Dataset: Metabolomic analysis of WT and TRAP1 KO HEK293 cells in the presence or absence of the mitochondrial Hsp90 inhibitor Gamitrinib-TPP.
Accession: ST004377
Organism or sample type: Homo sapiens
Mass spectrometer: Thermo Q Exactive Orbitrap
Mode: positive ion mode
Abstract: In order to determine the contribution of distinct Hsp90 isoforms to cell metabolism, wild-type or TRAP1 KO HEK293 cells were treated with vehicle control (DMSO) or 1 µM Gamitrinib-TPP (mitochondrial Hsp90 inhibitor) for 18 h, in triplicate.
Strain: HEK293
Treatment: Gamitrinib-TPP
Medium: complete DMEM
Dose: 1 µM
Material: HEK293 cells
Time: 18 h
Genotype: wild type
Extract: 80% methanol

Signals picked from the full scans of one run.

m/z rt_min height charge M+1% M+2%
152.071 0.54 3.9e4 - - -
242.223 1.13 4.8e4 1 17 -
114.128 1.25 3.7e4 - - -
175.123 1.31 1.9e4 - - -
647.458 1.40 1.7e4 1 63 -
168.946 1.49 2.6e4 - - -
354.336 1.56 1.9e4 - - -
140.057 1.67 2.3e4 - - -
199.001 1.71 3.4e4 - - -
222.005 1.78 2.0e4 - - -
161.107 1.82 2.0e4 - - -
638.337 1.93 2.7e5 1 35 9
621.310 1.93 7.6e4 1 39 -
721.507 1.93 1.9e4 - - -
663.453 1.95 2.6e5 1 44 14
654.332 1.95 1.9e5 1 39 -
684.202 1.95 6.1e4 1 47 43
637.305 1.95 4.1e4 - - -
685.436 1.95 3.7e4 - - -
570.385 1.95 3.3e4 - - -
438.379 1.95 2.7e4 - - -
453.325 1.95 1.8e4 - - -
644.421 1.97 1.1e5 1 37 -
658.437 1.97 7.1e4 - - -
103.075 1.97 6.6e4 - - -
548.301 1.97 5.4e4 1 50 -
420.332 1.97 5.2e4 - - -
343.212 1.97 5.2e4 - - -
758.221 1.97 5.1e4 1 65 63
610.184 1.97 5.1e4 1 47 -
616.390 1.97 5.1e4 - - -
531.274 1.97 4.1e4 - - -
688.447 1.97 4.1e4 - - -
934.640 1.97 3.7e4 1 78 -
628.551 1.97 3.6e4 - - -
702.463 1.97 3.0e4 - - -
600.520 1.97 2.9e4 - - -
399.251 1.97 2.3e4 - - -
83.063 1.97 2.1e4 - - -
188.176 1.97 1.6e4 - - -
556.369 1.99 2.0e5 1 39 -
600.395 1.99 2.0e5 1 34 -
472.348 1.99 1.4e5 1 29 -
630.406 1.99 1.0e5 1 35 -
199.181 1.99 7.9e4 - - -
512.343 1.99 7.1e4 1 34 -
325.202 1.99 4.3e4 - - -
656.582 1.99 2.8e4 - - -
83.058 1.99 2.7e4 - - -
526.431 1.99 2.7e4 - - -
708.489 1.99 2.6e4 - - -
468.390 1.99 2.2e4 - - -
558.348 1.99 2.0e4 - - -
380.336 1.99 1.7e4 - - -
586.379 2.01 2.7e5 1 32 -
784.584 2.01 2.4e5 1 51 -
454.301 2.01 1.7e5 1 22 -
572.364 2.01 1.5e5 1 32 -
103.075 2.01 1.2e5 - - -
810.598 2.01 1.1e5 1 43 24
175.133 2.01 9.0e4 - - -
119.085 2.01 8.7e4 - - -
452.321 2.01 8.7e4 - - -
352.233 2.01 7.9e4 - - -
398.311 2.01 6.9e4 - - -
614.411 2.01 6.0e4 1 44 -
768.552 2.01 5.2e4 1 55 -
832.583 2.01 5.1e4 1 59 -
422.348 2.01 5.1e4 - - -
428.322 2.01 4.5e4 - - -
101.096 2.01 4.4e4 - - -
576.410 2.01 4.3e4 - - -
532.384 2.01 4.2e4 - - -
152.071 2.01 4.0e4 - - -
836.614 2.01 4.0e4 1 77 -
620.436 2.01 3.7e4 - - -
674.431 2.01 3.4e4 - - -
133.063 2.01 3.0e4 - - -
424.363 2.01 2.8e4 - - -
395.277 2.01 2.8e4 - - -
720.558 2.01 2.6e4 - - -
394.353 2.01 2.0e4 - - -
470.296 2.03 2.9e5 1 24 -
396.259 2.03 2.7e5 1 21 -
730.538 2.03 2.2e5 1 46 -
281.138 2.03 2.2e5 1 15 -
808.584 2.03 2.1e5 1 61 -
375.214 2.03 1.5e5 1 19 -
310.259 2.03 1.3e5 - - -
806.569 2.03 1.2e5 1 45 -
780.553 2.03 1.1e5 1 65 -
455.334 2.03 9.3e4 1 24 -
718.537 2.03 8.8e4 - - -
744.553 2.03 8.8e4 1 46 -
514.322 2.03 8.7e4 - - -
772.584 2.03 8.1e4 - - -
754.536 2.03 7.6e4 1 47 -
88.569 2.03 7.4e4 - - -
794.604 2.03 7.2e4 1 58 -
792.590 2.03 6.7e4 1 56 -
337.258 2.03 5.9e4 - - -
834.599 2.03 4.9e4 - - -
395.311 2.03 4.5e4 - - -
724.527 2.03 4.3e4 1 47 -
410.348 2.03 3.9e4 - - -
410.275 2.03 3.8e4 - - -
441.208 2.03 3.8e4 - - -
750.542 2.03 3.7e4 - - -
409.175 2.03 3.5e4 - - -
321.191 2.03 3.2e4 - - -
84.508 2.03 3.1e4 - - -
79.990 2.03 3.1e4 - - -
716.523 2.03 3.0e4 - - -
794.569 2.03 3.0e4 - - -
444.332 2.03 2.9e4 - - -
714.605 2.03 2.9e4 - - -
693.563 2.03 2.7e4 - - -
89.059 2.03 2.6e4 - - -
716.558 2.03 2.6e4 - - -
482.405 2.03 2.5e4 - - -
776.578 2.03 2.4e4 - - -
362.290 2.03 2.4e4 - - -
340.270 2.03 2.2e4 - - -
387.193 2.05 2.4e5 1 19 -
404.220 2.05 1.2e5 1 34 -
135.080 2.05 1.2e5 - - -
756.554 2.05 1.1e5 1 41 -
119.085 2.05 9.8e4 - - -
768.589 2.05 9.3e4 1 61 30
450.379 2.05 9.0e4 1 30 -
414.306 2.05 8.0e4 1 32 -
458.234 2.05 7.8e4 - - -
563.307 2.05 6.1e4 - - -
766.571 2.05 5.7e4 1 36 -
165.091 2.05 5.0e4 - - -
568.263 2.05 4.3e4 - - -
744.589 2.05 4.1e4 1 59 -
322.223 2.05 3.7e4 - - -
752.517 2.05 3.5e4 - - -
488.358 2.05 3.5e4 - - -
390.321 2.05 3.4e4 - - -
397.201 2.05 3.3e4 - - -
389.251 2.05 3.1e4 - - -
740.521 2.05 2.7e4 - - -
512.416 2.05 2.5e4 - - -
299.149 2.05 2.5e4 - - -
748.526 2.05 2.4e4 - - -
324.202 2.08 2.7e5 1 13 -
387.180 2.08 1.5e5 1 22 -
704.522 2.08 1.3e5 1 46 -
368.228 2.08 9.6e4 - - -
294.191 2.08 6.2e4 - - -
488.300 2.08 6.2e4 - - -
746.604 2.08 5.7e4 - - -
427.303 2.08 5.6e4 - - -
171.138 2.08 4.6e4 - - -
143.118 2.08 3.3e4 - - -
412.254 2.08 3.3e4 - - -
770.567 2.08 2.6e4 - - -
307.175 2.08 2.5e4 - - -
502.280 2.08 2.2e4 - - -
84.284 2.08 2.2e4 - - -
190.107 2.08 1.7e4 - - -
746.568 2.10 1.4e5 1 44 15
280.175 2.10 1.3e5 - - -
706.538 2.10 9.4e4 1 44 -
263.149 2.10 6.9e4 - - -
766.536 2.10 5.3e4 1 53 -
474.285 2.10 5.2e4 - - -
370.280 2.10 4.9e4 - - -
904.590 2.10 4.8e4 - - -
718.573 2.10 4.7e4 - - -
752.557 2.10 4.2e4 - - -
773.588 2.10 4.1e4 - - -
187.096 2.10 3.9e4 - - -
294.227 2.10 3.0e4 - - -
355.063 2.10 2.7e4 - - -
174.128 2.10 2.2e4 - - -
308.279 2.10 2.0e4 - - -
288.196 2.10 2.0e4 - - -
294.264 2.10 2.0e4 - - -
330.246 2.10 1.9e4 - - -
404.207 2.12 1.9e5 1 28 -
460.269 2.12 6.6e4 - - -
326.254 2.12 4.7e4 - - -
446.253 2.12 4.2e4 - - -
518.275 2.12 3.4e4 - - -
216.138 2.12 3.1e4 - - -
409.162 2.12 2.9e4 - - -
252.159 2.12 2.8e4 - - -
125.082 2.12 2.4e4 - - -
176.107 2.12 1.9e4 - - -
284.186 2.14 1.4e5 1 17 -
256.191 2.14 4.0e4 - - -
719.541 2.14 3.7e4 1 52 -
678.507 2.14 3.7e4 - - -
747.607 2.14 2.2e4 - - -
127.112 2.14 2.1e4 - - -
729.591 2.14 1.9e4 - - -
167.107 2.14 1.8e4 - - -
